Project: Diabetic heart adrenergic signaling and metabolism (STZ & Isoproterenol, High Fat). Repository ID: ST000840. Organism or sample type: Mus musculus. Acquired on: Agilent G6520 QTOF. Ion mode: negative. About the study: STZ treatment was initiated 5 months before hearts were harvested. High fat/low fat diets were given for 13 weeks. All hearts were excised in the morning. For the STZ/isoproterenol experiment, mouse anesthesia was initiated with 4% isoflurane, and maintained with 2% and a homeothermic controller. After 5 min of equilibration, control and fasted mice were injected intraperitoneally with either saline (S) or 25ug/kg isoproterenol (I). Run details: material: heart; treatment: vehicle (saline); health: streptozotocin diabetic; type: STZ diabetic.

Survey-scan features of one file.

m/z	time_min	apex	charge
871.566	32.45	8.2e3	-
870.560	32.57	1.5e4	-
750.522	32.71	8.8e3	-
776.523	32.73	9.1e3	1
723.494	32.85	5.3e3	-
722.493	33.01	9.3e3	-
749.506	33.20	6.0e3	-
821.550	33.39	5.4e3	-
280.228	33.46	4.9e3	-
820.547	33.48	1.0e4	-
844.563	33.53	1.0e4	-
847.568	33.56	7.8e3	1
845.567	33.59	5.7e3	-
846.564	33.63	1.6e4	-
651.459	34.22	1.0e4	-
